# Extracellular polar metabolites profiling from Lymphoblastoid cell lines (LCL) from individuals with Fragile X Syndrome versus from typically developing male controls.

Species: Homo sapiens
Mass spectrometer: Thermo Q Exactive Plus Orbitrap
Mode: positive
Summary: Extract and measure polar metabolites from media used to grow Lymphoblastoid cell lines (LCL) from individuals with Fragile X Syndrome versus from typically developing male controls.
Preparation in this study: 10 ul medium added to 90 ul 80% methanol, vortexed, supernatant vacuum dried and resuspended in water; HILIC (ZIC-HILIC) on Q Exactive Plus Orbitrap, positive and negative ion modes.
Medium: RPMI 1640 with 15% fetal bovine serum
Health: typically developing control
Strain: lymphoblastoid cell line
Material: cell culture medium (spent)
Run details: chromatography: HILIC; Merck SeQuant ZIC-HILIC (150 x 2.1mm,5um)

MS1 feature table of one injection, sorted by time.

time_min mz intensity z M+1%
4.32 114.111 3.8e5 - -
4.32 143.154 2.3e5 - -
4.32 106.086 6.6e4 - -
4.32 198.112 5.8e4 - -
4.32 160.983 5.0e4 - -
4.32 173.165 4.6e4 - -
4.34 397.080 2.6e5 - -
4.34 245.149 5.0e4 - -
4.34 532.353 3.9e4 - -
4.34 113.060 3.9e4 - -
4.37 669.204 1.6e5 1 45
4.37 244.097 1.5e5 - -
4.37 289.100 1.2e5 - -
4.37 151.097 1.1e5 - -
4.37 250.051 1.1e5 - -
4.37 126.103 1.1e5 - -
4.37 145.097 8.3e4 - -
4.37 191.093 6.4e4 - -
4.37 153.077 5.3e4 - -
4.37 189.113 4.4e4 - -
4.39 257.113 3.7e5 - -
4.39 228.086 3.4e5 - -
4.39 267.173 2.6e5 - -
4.39 182.084 1.8e5 - -
4.39 123.092 6.8e4 - -
4.39 280.090 5.0e4 - -
4.39 198.124 4.8e4 - -
4.39 81.070 4.7e4 - -
4.39 260.071 4.0e4 - -
4.41 402.126 1.3e5 - -
4.41 72.045 8.9e4 - -
4.41 134.027 6.0e4 - -
4.41 586.185 4.6e4 - -
4.41 165.077 4.6e4 - -
4.44 369.148 5.7e4 - -
4.44 178.097 5.5e4 - -
4.44 834.237 5.2e4 - -
4.46 353.097 2.2e5 - -
4.46 258.108 1.6e5 - -
4.46 224.111 1.2e5 - -
4.46 162.112 7.4e4 - -
4.49 174.058 4.4e5 - -
4.49 90.055 4.1e5 - -
4.49 305.124 3.0e5 - -
4.49 398.174 1.8e5 - -
4.49 88.278 1.4e5 - -
4.49 728.209 1.2e5 - -
4.49 353.087 1.2e5 - -
4.49 220.102 8.6e4 - -
4.49 574.224 6.5e4 - -
4.49 109.101 4.4e4 - -
4.49 152.118 3.7e4 - -
4.51 347.082 1.1e5 - -
4.51 253.131 1.1e5 - -
4.51 705.223 1.1e5 - -
4.51 353.151 9.6e4 - -
4.51 176.070 7.8e4 - -
4.51 354.142 6.8e4 - -
4.51 217.118 5.8e4 - -
4.51 180.113 4.1e4 - -
4.51 313.175 3.9e4 - -
4.53 126.066 4.4e5 - -
4.53 550.196 2.0e5 - -
4.53 156.077 1.6e5 - -
4.53 220.069 1.4e5 - -
4.53 749.187 1.2e5 - -
4.53 597.204 1.1e5 - -
4.53 136.062 8.0e4 - -
4.53 157.097 7.9e4 - -
4.53 393.069 7.8e4 - -
4.53 324.091 7.7e4 - -
4.53 329.093 7.4e4 - -
4.53 245.128 6.1e4 - -
4.53 100.051 5.6e4 - -
4.53 188.110 4.2e4 - -
4.56 70.066 4.4e5 - -
4.56 727.206 3.3e5 - -
4.56 222.122 2.7e5 - -
4.56 709.196 2.4e5 1 39
4.56 264.124 2.3e5 - -
4.56 212.103 1.5e5 - -
4.56 177.102 1.0e5 - -
4.56 419.195 7.6e4 - -
4.56 417.376 6.7e4 - -
4.56 761.143 5.5e4 - -
4.56 161.042 5.4e4 - -
4.56 113.030 4.4e4 - -
4.58 377.093 1.8e5 - -
4.58 217.064 1.6e5 - -
4.58 290.153 1.5e5 - -
4.58 198.100 1.1e5 - -
4.58 252.090 9.2e4 - -
4.58 481.174 8.4e4 - -
4.58 168.113 8.1e4 - -
4.58 203.081 7.6e4 - -
4.58 450.062 7.5e4 - -
4.58 76.357 6.1e4 - -
4.61 199.084 4.2e5 - -
4.61 181.080 1.6e5 - -
4.61 392.075 1.4e5 - -
4.61 690.214 8.1e4 - -
4.61 409.174 6.7e4 - -
4.61 306.127 6.7e4 - -
4.61 174.112 6.5e4 - -
4.63 134.117 1.4e5 - -
4.63 267.077 1.0e5 - -
4.63 344.076 6.4e4 - -
4.63 185.184 4.9e4 - -
4.63 271.092 4.6e4 - -
4.65 114.058 2.9e5 - -
4.65 91.054 2.0e5 - -
4.65 152.056 1.9e5 - -
4.65 358.153 1.8e5 - -
4.65 467.194 1.2e5 - -
4.65 189.069 1.2e5 - -
4.65 229.133 1.1e5 - -
4.65 138.055 8.9e4 - -
4.65 211.082 6.1e4 - -
4.65 406.072 5.5e4 - -
4.68 114.073 4.0e5 - -
4.68 261.105 2.9e5 - -
4.68 213.138 2.6e5 - -
4.68 279.116 2.4e5 - -
4.68 335.174 2.3e5 - -
4.68 126.055 1.3e5 - -
4.68 127.050 1.0e5 - -
4.68 198.017 9.3e4 - -
4.68 525.473 7.2e4 - -
4.68 162.091 5.4e4 - -
4.70 422.185 4.5e5 1 20
4.70 146.117 3.3e5 - -
4.70 114.075 3.2e5 - -
4.70 198.079 3.0e5 - -
4.70 311.146 2.1e5 - -
4.70 71.069 7.8e4 - -
4.70 247.144 7.6e4 - -
4.70 171.145 7.2e4 - -
4.70 106.053 5.8e4 - -
4.72 114.078 3.2e5 - -
4.72 114.105 2.9e5 - -
4.72 155.093 1.9e5 - -
4.72 122.096 1.2e5 - -
4.72 308.114 1.2e5 - -
4.72 130.162 1.0e5 - -
4.72 175.086 9.6e4 - -
4.72 275.138 8.9e4 - -
4.72 265.136 8.6e4 - -
4.72 800.271 7.4e4 - -
4.72 141.983 6.3e4 - -
4.72 158.030 6.0e4 - -
4.75 184.060 2.1e5 - -
4.75 228.122 1.9e5 - -
4.75 403.425 1.1e5 - -
4.75 99.043 8.7e4 - -
4.75 155.081 7.7e4 - -
4.77 86.072 2.8e5 - -
4.77 85.029 1.5e5 - -
4.77 309.117 8.6e4 - -
4.77 188.092 8.2e4 - -
4.77 125.038 7.4e4 - -
4.77 100.040 5.9e4 - -
4.77 186.112 5.0e4 - -
4.80 222.079 3.1e5 - -
4.80 218.144 1.1e5 - -
4.80 140.107 8.3e4 - -
4.80 212.212 6.5e4 - -
4.82 114.027 3.0e5 - -
4.82 339.140 2.7e5 - -
4.82 152.022 2.4e5 - -
4.82 325.153 2.3e5 - -
4.82 249.107 1.7e5 - -
4.82 165.113 8.9e4 - -
4.82 87.056 7.9e4 - -
4.82 684.201 7.2e4 - -
4.82 172.112 6.3e4 - -
4.82 97.055 6.0e4 - -
4.82 208.071 5.2e4 - -
4.84 226.082 4.2e5 - -
4.84 74.098 1.0e5 - -
4.84 160.122 9.5e4 - -
4.84 168.065 7.6e4 - -
4.84 130.097 7.3e4 - -
4.87 143.081 9.2e4 - -
4.87 219.032 8.8e4 - -
4.87 279.093 8.7e4 - -
4.87 181.053 7.9e4 - -
4.89 298.114 3.6e5 - -
4.89 180.138 2.3e5 - -
4.89 170.092 2.0e5 - -
4.89 325.121 1.9e5 - -
4.89 192.102 1.5e5 - -
4.89 273.123 1.2e5 - -
4.89 329.092 1.1e5 - -
4.89 272.258 8.4e4 - -
4.89 103.087 8.2e4 - -
4.89 237.087 7.9e4 - -
4.89 170.154 7.2e4 - -
4.89 832.238 7.0e4 - -
4.89 156.102 7.0e4 - -
4.89 77.039 6.2e4 - -
4.89 75.056 5.7e4 - -
4.89 245.149 5.1e4 - -
4.91 107.049 4.3e5 - -
4.91 128.071 2.7e5 - -
4.91 304.058 2.4e5 - -
4.91 188.068 1.5e5 - -
4.91 217.027 1.2e5 - -
4.91 263.032 1.2e5 - -
4.91 306.054 9.5e4 - -
4.91 219.042 8.6e4 - -
4.91 685.202 6.6e4 - -
4.94 350.120 3.0e5 - -
4.94 121.078 2.1e5 - -
4.94 409.066 1.7e5 - -
4.94 144.065 1.6e5 - -
4.94 238.071 1.5e5 - -
4.94 248.064 1.4e5 - -
4.94 102.047 1.3e5 - -
4.94 119.073 1.0e5 - -
4.94 126.103 1.0e5 - -
4.94 102.066 7.5e4 - -
4.94 154.086 7.4e4 - -
4.94 141.069 6.6e4 - -
4.94 100.051 6.6e4 - -
4.94 134.117 6.5e4 - -
4.94 145.097 6.4e4 - -
4.94 164.082 6.2e4 - -
4.94 178.016 6.1e4 - -
4.96 276.144 4.3e5 1 12
4.96 104.071 4.2e5 - -
4.96 387.084 2.6e5 - -
4.96 167.083 2.5e5 - -
4.96 207.113 1.7e5 - -
4.96 444.125 1.2e5 - -
4.96 175.119 1.2e5 - -
4.96 148.076 1.1e5 - -
4.96 121.065 1.1e5 - -
4.96 93.070 1.0e5 - -
4.96 159.115 9.5e4 - -
4.96 105.070 9.5e4 - -
4.96 193.095 9.3e4 - -
4.96 111.020 7.5e4 - -
4.96 180.100 7.4e4 - -
4.96 153.077 6.2e4 - -
4.96 163.075 5.7e4 - -
4.96 107.061 5.3e4 - -
4.96 111.044 5.0e4 - -
4.99 250.050 3.5e5 - -
4.99 244.097 2.0e5 - -
4.99 196.073 1.4e5 - -
4.99 359.326 1.1e5 - -
4.99 397.110 1.0e5 - -
4.99 381.110 8.5e4 - -
4.99 132.052 7.6e4 - -
4.99 166.063 7.2e4 - -
4.99 134.071 6.8e4 - -
4.99 426.168 5.5e4 - -
4.99 326.377 5.5e4 - -
5.01 214.071 2.2e5 - -
5.01 166.095 2.1e5 - -
5.01 208.118 6.1e4 - -
5.01 261.121 5.9e4 - -
5.01 339.264 4.9e4 - -
5.01 140.038 4.8e4 - -
5.01 338.118 4.5e4 - -
5.03 295.158 2.1e5 - -
5.03 267.173 1.9e5 - -
5.03 118.123 9.3e4 - -
5.03 203.102 8.6e4 - -
5.03 201.196 7.6e4 - -
5.03 183.149 5.5e4 - -
5.03 138.128 4.2e4 - -
5.06 302.123 2.6e5 - -
5.06 242.113 1.3e5 - -
5.06 182.084 7.7e4 - -
5.06 525.472 6.9e4 - -
5.06 173.165 6.7e4 - -
5.06 179.093 6.2e4 - -
5.06 220.133 6.2e4 - -
5.06 486.292 4.9e4 - -
5.06 167.118 4.3e4 - -
5.08 137.039 1.9e5 - -
5.08 75.056 6.6e4 - -
5.08 130.098 6.6e4 - -
5.08 189.073 6.1e4 - -
5.08 417.376 5.6e4 - -
5.08 132.065 5.4e4 - -
5.11 110.071 3.6e5 - -
5.11 128.954 3.2e5 - -
5.11 139.098 1.8e5 - -
5.11 151.087 7.9e4 - -
5.11 135.092 6.2e4 - -
5.11 177.113 6.2e4 - -
5.11 165.113 6.1e4 - -
5.11 216.196 5.7e4 - -
5.11 125.038 4.7e4 - -
5.11 189.113 4.5e4 - -
5.11 170.154 4.5e4 - -
5.11 168.138 3.8e4 - -
5.11 164.070 3.2e4 - -
5.13 114.055 2.6e5 - -
5.13 214.143 9.2e4 - -
5.13 128.107 7.9e4 - -
5.13 117.960 6.2e4 - -
5.13 83.086 5.8e4 - -
5.13 341.156 5.6e4 - -
5.13 124.041 5.4e4 - -
5.13 285.200 5.3e4 - -
5.13 124.076 5.1e4 - -
5.13 159.168 4.2e4 - -
5.15 403.425 1.1e5 - -
5.15 168.149 7.8e4 - -
5.15 144.927 6.8e4 - -
5.15 181.009 5.4e4 - -
5.15 150.128 5.4e4 - -
5.15 117.066 5.1e4 - -
5.15 166.122 3.3e4 - -
5.18 178.072 7.1e4 - -
5.18 231.134 5.3e4 - -
5.18 113.112 5.2e4 - -
5.18 119.035 4.9e4 - -
5.18 178.097 4.2e4 - -
5.20 137.041 2.7e5 - -
5.20 129.139 1.6e5 - -
5.20 151.097 1.2e5 - -
5.20 110.035 7.1e4 - -
5.20 206.048 6.3e4 - -
5.20 137.062 5.1e4 - -
5.20 685.202 4.9e4 - -
5.20 106.053 4.8e4 - -
5.20 127.098 4.7e4 - -
5.20 388.341 4.5e4 - -
5.20 186.008 4.2e4 - -
5.22 228.098 2.4e5 - -
5.22 107.967 2.3e5 - -
5.22 455.188 1.7e5 - -
5.22 133.043 1.5e5 - -
5.22 295.066 1.3e5 - -
5.22 709.513 7.6e4 - -
5.22 210.112 5.8e4 - -
5.22 157.994 5.2e4 - -
5.22 113.048 4.7e4 - -
5.22 329.181 3.6e4 - -
5.25 175.002 2.6e5 - -
5.25 172.097 1.5e5 - -
5.25 120.102 1.3e5 - -
5.25 164.093 6.6e4 - -
5.25 358.233 5.7e4 - -
5.25 203.971 5.0e4 - -
5.25 342.319 4.6e4 - -
5.27 250.079 2.7e5 - -
5.27 208.064 2.3e5 - -
5.27 200.054 1.1e5 - -
5.27 160.025 6.1e4 - -
5.27 192.944 6.0e4 - -
5.27 272.999 5.0e4 - -
5.27 226.107 3.6e4 - -
5.30 426.075 6.2e4 - -
5.30 289.118 5.1e4 - -
5.30 266.053 4.7e4 - -
5.32 127.123 2.1e5 - -
5.32 268.140 1.7e5 - -
5.32 157.061 9.6e4 - -
5.32 201.976 9.3e4 - -
5.32 180.102 6.2e4 - -
5.32 163.086 5.8e4 - -
5.32 284.124 5.5e4 - -
5.32 251.017 5.5e4 - -
5.32 206.102 5.4e4 - -
5.32 165.062 5.2e4 - -
5.32 111.067 5.1e4 - -
5.32 76.356 5.1e4 - -
5.32 208.133 4.4e4 - -
5.32 109.101 4.2e4 - -
5.34 136.076 1.7e5 - -
5.34 292.043 1.3e5 - -
5.34 382.111 6.6e4 - -
5.34 162.022 4.5e4 - -
5.34 177.102 4.2e4 - -
5.34 130.032 4.1e4 - -
5.34 215.154 3.9e4 - -
5.37 126.066 3.6e5 - -
5.37 192.065 3.3e5 - -
5.37 241.081 2.8e5 - -
5.37 258.108 1.4e5 - -
5.37 176.066 1.3e5 - -
5.37 98.060 1.2e5 - -
5.37 204.087 1.1e5 - -
5.37 141.983 9.9e4 - -
5.37 185.165 6.2e4 - -
5.37 227.139 6.0e4 - -
5.37 294.039 5.6e4 - -
5.37 494.174 5.0e4 - -
5.37 280.090 4.2e4 - -
5.37 174.058 4.1e4 - -
5.39 94.065 3.2e5 - -
5.39 269.124 2.8e5 - -
5.39 262.164 1.8e5 - -
5.39 221.092 1.5e5 - -
5.39 203.081 1.5e5 - -
